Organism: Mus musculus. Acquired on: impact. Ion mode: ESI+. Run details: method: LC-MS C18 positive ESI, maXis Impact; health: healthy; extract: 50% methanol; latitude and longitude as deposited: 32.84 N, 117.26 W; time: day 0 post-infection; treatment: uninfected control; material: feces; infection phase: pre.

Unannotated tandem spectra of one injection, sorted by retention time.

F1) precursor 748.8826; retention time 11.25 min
417.266,64%
446.289,96%
447.294,65%
475.313,69%
686.799,81%
687.144,100%
687.474,83%
701.489,79%
701.818,59%
702.152,60%
737.500,65%
745.504,94%
745.839,96%
746.518,65%

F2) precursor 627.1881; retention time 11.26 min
624.027,30%
624.451,100%
624.954,97%
625.052,34%
625.455,71%

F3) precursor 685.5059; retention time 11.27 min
117.095,53%
380.246,66%
389.252,72%
409.268,78%
438.289,100%
447.293,95%
467.310,100%
467.810,59%
496.332,68%
505.334,78%
525.353,52%
563.376,65%
621.418,87%
679.459,95%

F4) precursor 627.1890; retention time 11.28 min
624.451,100%
624.955,81%
625.454,43%

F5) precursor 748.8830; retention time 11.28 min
409.271,67%
446.287,100%
447.294,61%
563.381,68%
686.806,95%
687.142,72%
687.470,76%
701.821,65%
745.165,72%
745.504,80%
745.836,61%
746.174,61%
746.509,81%
746.755,95%

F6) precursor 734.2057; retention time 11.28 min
117.094,25%
424.275,28%
447.293,27%
453.302,29%
482.316,37%
511.335,27%
535.343,25%
686.806,100%
687.140,89%
687.472,68%
714.240,26%
730.834,45%
731.168,44%
731.502,44%

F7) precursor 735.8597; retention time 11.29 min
186.125,38%
389.251,30%
395.254,29%
409.268,30%
438.289,33%
447.292,30%
453.293,45%
467.306,38%
482.316,40%
511.336,32%
621.419,30%
686.799,65%
687.134,100%
687.469,64%

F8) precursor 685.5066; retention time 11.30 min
380.248,60%
389.252,72%
409.268,90%
438.289,97%
447.293,100%
467.310,89%
467.810,57%
496.327,90%
505.334,68%
525.351,53%
563.375,78%
621.414,93%
679.459,82%
680.460,56%

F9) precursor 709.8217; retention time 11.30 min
686.802,96%
687.136,100%
687.469,72%
687.803,35%
688.140,12%
688.475,6%
706.148,12%
706.484,15%
706.814,14%
707.153,8%
707.468,10%
707.720,10%
707.971,12%
708.224,4%

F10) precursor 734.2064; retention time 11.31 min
115.080,27%
424.274,46%
447.288,34%
453.295,35%
453.797,28%
467.306,25%
482.315,44%
679.454,33%
686.804,91%
687.138,100%
687.461,58%
687.806,41%
730.820,26%
731.163,66%

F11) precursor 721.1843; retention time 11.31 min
117.094,20%
132.105,31%
547.360,24%
701.477,93%
701.813,100%
702.143,70%
702.483,20%
703.227,27%
703.731,27%
718.476,38%
718.724,41%
718.972,37%
719.226,35%
719.472,26%

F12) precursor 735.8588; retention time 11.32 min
389.248,63%
424.275,56%
424.777,49%
438.288,57%
453.293,75%
467.311,64%
482.316,71%
496.330,50%
505.339,56%
686.805,72%
687.136,97%
687.468,100%
733.236,68%
733.489,93%

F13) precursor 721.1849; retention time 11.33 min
117.095,32%
132.107,44%
447.292,26%
467.306,21%
701.477,100%
701.812,95%
702.142,38%
702.477,24%
703.229,22%
703.476,30%
718.478,30%
718.726,48%
718.977,47%
719.230,35%

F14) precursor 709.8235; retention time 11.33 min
686.802,92%
687.138,100%
687.471,59%
687.807,31%
688.142,15%
706.149,26%
706.483,38%
706.819,27%
707.155,14%
707.477,11%
707.717,14%
707.819,3%
707.968,8%
708.217,6%

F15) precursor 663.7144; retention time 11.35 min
99.084,23%
117.097,22%
175.137,33%
577.376,24%
623.400,26%
644.932,23%
660.186,100%
660.445,55%
660.686,24%
661.444,50%

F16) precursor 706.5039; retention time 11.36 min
467.305,4%
685.963,5%
686.804,91%
687.136,100%
687.470,48%
687.804,25%
688.138,5%
702.819,7%
702.974,19%
703.152,4%
703.225,36%
703.475,32%
703.727,18%
703.978,14%

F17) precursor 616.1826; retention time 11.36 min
595.351,100%
612.889,90%
613.415,89%
614.388,77%

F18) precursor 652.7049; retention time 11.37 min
90.983,16%
117.093,17%
173.103,17%
226.953,20%
388.236,27%
439.284,16%
554.878,16%
639.398,15%
649.182,100%
649.429,88%
649.680,45%
649.919,24%
650.403,21%
650.435,24%

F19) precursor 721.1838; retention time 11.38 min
117.095,56%
233.179,58%
380.248,63%
409.270,50%
438.291,69%
447.296,59%
460.303,60%
467.311,100%
489.323,70%
491.315,53%
496.335,59%
679.464,68%
701.815,85%
718.724,71%

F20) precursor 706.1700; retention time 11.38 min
685.958,9%
686.206,8%
686.806,94%
687.141,100%
687.473,64%
687.809,26%
702.491,13%
702.813,14%
702.977,51%
703.228,64%
703.480,49%
703.726,29%
703.978,20%
704.481,9%

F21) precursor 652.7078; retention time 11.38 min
371.240,27%
380.254,31%
446.297,31%
460.301,30%
490.315,30%
540.873,27%
591.894,33%
649.184,99%
649.429,100%
649.689,41%
649.931,36%
650.420,57%

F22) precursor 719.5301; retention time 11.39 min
409.265,54%
431.284,50%
460.306,56%
467.311,68%
489.324,52%
505.336,47%
518.349,61%
563.381,64%
621.419,61%
687.814,53%
703.224,67%
716.158,51%
716.488,100%
716.827,73%

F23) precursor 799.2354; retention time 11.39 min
99.085,40%
380.254,54%
438.290,59%
467.315,63%
496.329,66%
693.460,40%
720.831,100%
721.165,70%
735.504,95%
735.835,64%
736.173,55%
750.518,53%
784.202,39%
784.536,66%

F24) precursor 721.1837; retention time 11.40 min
117.095,61%
389.254,57%
402.261,58%
409.271,100%
431.283,90%
433.278,61%
438.296,62%
447.293,56%
460.305,87%
467.314,97%
489.322,61%
496.333,55%
518.348,58%
679.460,80%

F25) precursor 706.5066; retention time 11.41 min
409.266,18%
447.293,16%
467.314,17%
525.353,16%
686.806,100%
687.141,93%
687.476,55%
687.809,24%
692.476,16%
702.973,53%
703.227,73%
703.480,74%
703.728,57%
703.978,23%

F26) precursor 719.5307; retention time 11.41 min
117.095,61%
389.256,64%
402.261,89%
409.270,78%
431.283,100%
460.304,83%
489.834,64%
491.324,71%
496.332,80%
621.426,61%
679.462,66%
716.163,95%
716.491,65%
716.823,67%

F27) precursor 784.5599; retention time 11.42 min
526.345,21%
621.429,19%
686.816,30%
706.480,26%
707.153,18%
721.161,37%
721.506,25%
721.833,24%
735.502,45%
735.837,100%
736.178,29%
736.835,19%
739.517,18%
781.534,26%

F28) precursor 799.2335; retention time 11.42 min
117.096,49%
389.259,55%
409.271,74%
447.285,49%
467.315,60%
467.810,84%
496.831,73%
679.463,56%
686.806,62%
706.493,64%
720.832,78%
721.495,100%
735.847,85%
795.543,59%

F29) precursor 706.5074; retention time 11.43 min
409.267,32%
438.293,36%
447.296,28%
467.310,26%
496.331,32%
679.453,28%
686.802,64%
687.137,96%
687.472,42%
702.972,50%
703.225,100%
703.475,97%
703.725,52%
703.981,29%

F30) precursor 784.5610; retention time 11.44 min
117.097,48%
380.247,46%
468.313,49%
497.323,86%
497.827,48%
526.341,51%
563.370,48%
687.131,45%
706.479,67%
720.822,49%
735.498,100%
735.831,84%
736.155,46%
769.865,47%

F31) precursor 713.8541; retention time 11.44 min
409.266,19%
431.281,18%
438.290,19%
438.793,17%
460.299,21%
467.310,17%
518.349,19%
687.470,16%
687.808,19%
710.974,53%
711.224,100%
711.474,93%
711.729,38%
711.970,25%

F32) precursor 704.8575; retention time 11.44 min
409.268,33%
438.289,40%
447.294,38%
467.309,40%
496.332,30%
679.456,31%
686.806,45%
687.143,31%
701.478,72%
701.816,84%
702.146,59%
702.482,34%
702.975,99%
703.226,100%

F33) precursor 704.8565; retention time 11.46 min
389.254,48%
409.267,41%
438.293,35%
447.291,39%
467.313,63%
496.332,43%
505.335,38%
563.375,37%
679.463,36%
686.800,33%
701.484,54%
701.815,74%
702.980,80%
703.229,100%

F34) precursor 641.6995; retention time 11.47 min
468.304,65%
638.424,58%
639.410,100%

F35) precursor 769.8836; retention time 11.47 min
117.096,23%
175.138,28%
424.277,21%
446.287,24%
706.149,32%
706.474,35%
706.816,24%
720.826,57%
721.161,100%
721.497,56%
721.840,22%
766.854,21%
767.193,34%
767.521,20%

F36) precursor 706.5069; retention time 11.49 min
389.255,71%
409.268,85%
438.290,100%
447.293,88%
467.311,90%
496.331,76%
525.357,55%
554.374,60%
563.378,53%
621.419,58%
679.461,71%
703.227,78%
703.479,83%
703.731,60%

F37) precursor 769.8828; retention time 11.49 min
117.095,31%
157.126,31%
359.220,38%
504.331,52%
525.354,30%
554.377,31%
621.423,58%
706.157,92%
706.493,84%
720.824,98%
721.167,84%
721.495,100%
721.830,66%
750.507,33%

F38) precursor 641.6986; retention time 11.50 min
176.071,66%
366.234,61%
519.342,72%
540.361,58%
577.381,75%
584.378,58%
599.390,60%
638.421,100%
638.695,58%
638.946,85%

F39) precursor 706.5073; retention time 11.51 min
380.247,62%
389.253,65%
409.269,73%
438.289,100%
447.293,60%
467.311,73%
496.330,72%
496.837,55%
505.335,57%
525.354,50%
621.418,53%
679.457,75%
703.225,68%
703.476,44%

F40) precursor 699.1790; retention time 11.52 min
351.227,34%
380.247,59%
389.252,44%
409.271,83%
409.773,32%
438.289,100%
438.793,50%
447.292,79%
467.310,91%
467.810,39%
496.331,69%
496.836,32%
525.353,36%
621.417,31%

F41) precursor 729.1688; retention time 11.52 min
706.151,100%
706.485,96%
706.822,65%
707.155,38%
707.490,15%
710.973,5%
711.222,4%
725.498,3%
726.154,5%
726.823,3%

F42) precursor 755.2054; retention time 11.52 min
389.254,23%
409.269,18%
706.150,93%
706.484,100%
706.816,69%
707.150,51%
735.499,21%
735.840,30%
736.187,18%
736.500,19%
737.492,18%
739.510,20%
752.525,17%
752.851,17%

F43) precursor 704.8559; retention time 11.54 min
380.248,67%
389.252,75%
409.268,73%
438.288,100%
438.793,54%
447.293,77%
467.311,80%
496.330,77%
505.336,68%
525.350,65%
563.376,45%
621.421,58%
679.462,71%
703.224,72%

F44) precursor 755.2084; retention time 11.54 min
389.256,18%
424.274,16%
482.323,22%
496.332,23%
511.338,18%
621.415,19%
706.150,72%
706.488,100%
706.813,78%
707.161,32%
707.491,25%
711.482,23%
735.837,21%
752.843,18%

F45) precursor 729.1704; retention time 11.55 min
706.150,92%
706.485,100%
706.819,71%
707.153,35%
707.485,12%
707.825,5%
711.221,4%
725.498,5%
725.827,5%
726.159,5%
726.490,4%

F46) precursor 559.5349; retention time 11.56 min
163.001,100%

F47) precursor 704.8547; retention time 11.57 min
380.245,53%
389.252,49%
409.266,72%
438.287,100%
438.790,54%
447.293,79%
467.310,83%
467.808,49%
496.329,81%
525.350,63%
563.373,57%
621.419,74%
679.459,72%
703.224,50%

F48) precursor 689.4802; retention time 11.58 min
117.094,9%
175.136,7%
389.245,8%
505.342,8%
621.409,7%
674.690,8%
685.960,17%
686.193,8%
686.462,9%
686.801,91%
687.136,100%
687.472,79%
687.803,33%
687.967,22%

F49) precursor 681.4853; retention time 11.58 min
525.351,5%
663.448,7%
663.688,5%
677.715,4%
677.867,8%
677.951,66%
678.201,96%
678.376,5%
678.453,100%
678.701,40%
678.955,28%
679.205,9%
679.458,21%
679.940,4%

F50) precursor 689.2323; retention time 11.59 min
108.091,14%
117.094,14%
157.117,7%
166.131,8%
389.253,8%
505.330,7%
670.217,8%
685.957,11%
686.205,10%
686.697,8%
686.804,78%
687.139,100%
687.473,52%
687.660,7%

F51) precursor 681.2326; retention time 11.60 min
663.451,4%
677.709,10%
677.956,54%
678.052,3%
678.203,100%
678.343,4%
678.453,83%
678.551,4%
678.705,41%
678.952,21%
679.204,12%
679.455,9%

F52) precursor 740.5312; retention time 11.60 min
86.099,14%
117.096,19%
132.105,34%
157.128,18%
409.263,14%
438.293,27%
467.310,19%
496.335,15%
720.823,100%
721.164,92%
721.496,52%
721.834,47%
722.159,14%
737.495,21%

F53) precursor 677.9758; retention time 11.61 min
410.262,43%
455.302,37%
496.335,40%
497.344,26%
525.341,25%
663.426,26%
663.683,38%
674.455,66%
674.701,59%
674.947,89%
675.198,100%
675.466,36%
675.952,37%
676.475,37%

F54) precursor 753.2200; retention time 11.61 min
453.292,21%
482.320,19%
511.841,18%
540.354,18%
706.152,100%
706.488,97%
706.820,59%
707.157,25%
737.495,20%
750.176,21%
750.504,30%
750.756,29%
751.261,22%
751.500,24%

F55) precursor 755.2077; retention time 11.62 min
186.128,33%
424.279,30%
447.296,26%
453.303,40%
467.309,30%
496.326,27%
511.340,31%
540.359,31%
651.437,26%
706.152,71%
706.487,100%
706.825,71%
707.161,39%
709.474,27%

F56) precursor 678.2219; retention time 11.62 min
409.273,48%
424.278,51%
496.336,45%
497.323,48%
548.365,40%
613.397,41%
642.438,58%
650.094,40%
663.696,69%
674.706,100%
674.953,92%
675.199,72%
675.448,57%
676.464,53%

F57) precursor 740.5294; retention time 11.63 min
117.095,35%
132.107,45%
175.138,29%
460.309,26%
467.316,32%
496.335,35%
720.821,81%
721.160,100%
721.495,44%
736.995,32%
737.245,27%
737.500,61%
738.498,28%
738.763,27%

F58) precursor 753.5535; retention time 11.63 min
438.294,22%
453.299,22%
467.318,21%
482.314,19%
496.329,25%
511.340,18%
540.355,19%
706.154,76%
706.489,100%
706.827,57%
707.157,22%
750.513,47%
750.754,28%
751.007,18%

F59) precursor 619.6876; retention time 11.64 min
540.006,39%
617.429,100%

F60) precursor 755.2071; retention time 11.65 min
409.269,29%
424.278,26%
424.774,26%
438.290,30%
447.293,29%
453.299,40%
467.316,30%
482.309,30%
496.326,35%
621.419,26%
679.463,27%
706.150,56%
706.485,100%
706.820,57%

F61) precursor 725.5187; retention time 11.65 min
706.152,95%
706.286,3%
706.487,100%
706.818,60%
707.160,23%
707.491,8%
721.494,4%
721.831,24%
721.983,8%
722.161,14%
722.231,9%
722.479,9%
722.725,6%
722.984,5%

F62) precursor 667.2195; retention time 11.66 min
226.955,24%
424.784,21%
453.287,22%
504.331,29%
525.352,21%
652.442,21%
652.939,19%
663.260,24%
663.392,21%
663.693,73%
663.942,100%
664.189,71%
664.450,59%
665.439,28%

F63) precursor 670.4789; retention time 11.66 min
666.946,52%
667.196,94%
667.447,100%
667.697,42%
667.950,25%
668.110,4%
668.191,12%
668.451,6%

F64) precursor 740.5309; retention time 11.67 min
389.253,53%
431.281,47%
438.295,63%
460.302,82%
496.329,44%
518.345,48%
720.833,53%
721.155,55%
725.499,44%
736.738,83%
736.989,78%
737.242,100%
737.500,68%
738.517,44%

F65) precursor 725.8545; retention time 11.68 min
313.202,5%
409.271,5%
467.309,7%
467.810,5%
496.830,5%
706.152,83%
706.485,100%
706.821,48%
707.152,24%
707.491,12%
722.165,8%
722.231,8%
722.489,11%
724.252,5%

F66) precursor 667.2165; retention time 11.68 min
158.970,30%
226.953,31%
367.222,26%
371.247,27%
389.259,27%
496.337,42%
584.387,27%
591.890,28%
663.438,32%
663.692,100%
663.932,26%
664.121,26%
664.192,65%
664.447,53%

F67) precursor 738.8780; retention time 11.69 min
433.287,18%
438.292,21%
460.307,18%
496.333,29%
518.343,20%
679.462,18%
735.505,39%
735.834,22%
736.176,21%
736.258,23%
736.485,67%
736.743,100%
736.994,94%
737.243,33%

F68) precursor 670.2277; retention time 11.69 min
666.947,53%
667.197,100%
667.449,76%
667.700,45%
667.948,22%
668.207,8%
668.451,5%

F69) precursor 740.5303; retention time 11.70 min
380.247,49%
389.254,41%
409.272,60%
431.280,44%
438.291,75%
460.298,64%
489.330,47%
505.339,40%
518.349,42%
736.742,42%
736.989,76%
737.243,100%
737.503,71%
738.505,43%

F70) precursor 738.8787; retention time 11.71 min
402.263,17%
409.268,19%
460.305,19%
467.315,26%
489.323,21%
735.507,34%
735.754,18%
735.838,19%
736.001,21%
736.182,19%
736.495,65%
736.742,100%
736.994,88%
737.250,38%

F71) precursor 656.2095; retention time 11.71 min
177.122,20%
226.954,23%
641.692,28%
652.438,32%
652.688,84%
652.939,100%
653.193,57%
653.441,49%
654.451,20%

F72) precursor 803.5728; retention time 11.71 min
453.797,31%
467.317,32%
526.368,29%
706.487,47%
725.831,28%
726.161,41%
740.175,65%
740.524,72%
740.844,43%
754.845,61%
755.190,100%
755.516,38%

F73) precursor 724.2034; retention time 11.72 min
409.272,16%
438.294,21%
447.295,21%
706.152,69%
706.487,54%
706.826,21%
720.829,61%
721.165,100%
721.498,91%
721.833,34%
721.981,14%
722.168,16%
722.224,18%
722.488,21%

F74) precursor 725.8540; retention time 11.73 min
389.252,22%
409.268,36%
438.289,37%
447.291,25%
467.310,38%
496.329,25%
505.334,22%
525.349,30%
554.872,21%
679.457,20%
706.150,78%
706.485,100%
706.818,53%
707.153,21%

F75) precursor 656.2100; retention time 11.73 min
158.964,34%
226.950,58%
377.229,32%
475.310,34%
526.337,38%
591.392,34%
652.683,100%
652.975,33%
653.186,99%
653.436,45%

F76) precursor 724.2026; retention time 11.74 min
409.269,41%
447.294,25%
496.328,26%
525.356,37%
554.368,25%
679.456,31%
706.153,43%
706.484,36%
720.825,67%
721.161,100%
721.492,85%
721.837,34%
722.231,26%
722.479,27%

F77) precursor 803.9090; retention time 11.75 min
226.956,62%
233.177,33%
314.199,33%
681.439,44%
725.499,50%
725.828,100%
740.174,85%
740.510,56%
740.841,33%
754.853,58%
755.178,90%
755.523,51%
755.858,39%

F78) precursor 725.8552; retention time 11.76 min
438.294,85%
438.794,50%
447.295,65%
467.310,85%
467.815,49%
496.334,47%
496.836,52%
525.352,60%
563.376,47%
621.418,56%
679.463,55%
706.155,98%
706.486,100%
706.820,45%

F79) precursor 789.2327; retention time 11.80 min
446.288,29%
505.342,29%
563.376,28%
725.500,56%
725.837,97%
726.180,34%
740.182,80%
740.512,100%
740.844,43%
741.185,60%
741.510,41%
787.001,28%
787.266,24%
787.535,24%

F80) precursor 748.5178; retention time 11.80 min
725.502,82%
725.836,100%
726.168,61%
726.506,33%
726.838,14%
727.167,4%

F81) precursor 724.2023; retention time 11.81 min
175.138,52%
380.247,52%
389.256,64%
409.269,63%
438.291,100%
447.296,83%
467.313,94%
496.335,81%
496.836,62%
505.335,74%
525.356,77%
554.373,45%
621.420,53%
679.463,69%

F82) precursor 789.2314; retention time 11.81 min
99.086,34%
475.310,47%
525.355,39%
562.369,40%
620.425,32%
725.495,77%
725.837,81%
726.172,47%
726.510,35%
740.176,71%
740.505,70%
740.847,100%
741.183,44%
785.196,33%

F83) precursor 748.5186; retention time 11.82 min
725.502,88%
725.835,100%
726.170,65%
726.502,36%
726.831,9%
727.161,4%
745.838,3%

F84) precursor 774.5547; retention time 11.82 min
157.108,12%
467.312,12%
511.335,11%
725.499,83%
725.835,100%
726.169,68%
726.501,30%
726.839,18%
754.854,19%
755.186,21%
755.514,15%
755.861,12%
772.037,12%
772.201,11%

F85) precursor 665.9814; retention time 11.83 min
90.982,30%
226.955,44%
380.247,25%
402.262,26%
409.270,23%
438.291,25%
460.306,21%
496.334,28%
525.851,29%
576.382,24%
614.387,21%
663.163,22%
663.431,100%
664.439,56%

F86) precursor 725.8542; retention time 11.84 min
380.248,64%
389.253,55%
409.270,58%
438.290,100%
438.793,51%
447.293,76%
467.311,80%
496.330,75%
496.837,60%
505.337,60%
525.353,70%
554.374,46%
563.379,55%
679.461,70%

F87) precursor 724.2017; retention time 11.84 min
380.247,55%
389.253,68%
409.270,76%
438.291,75%
438.790,56%
447.294,81%
467.312,100%
467.814,49%
496.335,76%
505.337,61%
525.353,70%
554.370,68%
621.419,73%
679.462,73%

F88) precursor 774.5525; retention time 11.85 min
132.107,11%
424.261,12%
496.330,12%
725.500,71%
725.832,100%
726.166,61%
726.506,39%
737.007,14%
755.182,18%
771.863,14%
772.205,12%
772.289,11%
772.517,16%
773.029,12%

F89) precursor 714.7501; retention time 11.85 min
175.137,43%
351.228,64%
380.249,100%
389.259,45%
409.272,79%
438.290,89%
447.297,89%
467.311,89%
467.811,54%
496.332,74%
525.359,55%
554.376,59%
679.458,43%
711.474,43%

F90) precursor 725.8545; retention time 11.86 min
380.247,67%
409.269,100%
438.290,96%
438.791,63%
447.294,63%
467.312,78%
467.810,63%
496.332,91%
505.334,56%
525.351,69%
554.373,56%
563.376,58%
621.419,58%
679.459,70%

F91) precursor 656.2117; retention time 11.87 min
390.254,71%
409.768,91%
460.304,83%
482.315,77%
489.321,100%
496.331,80%
621.401,92%
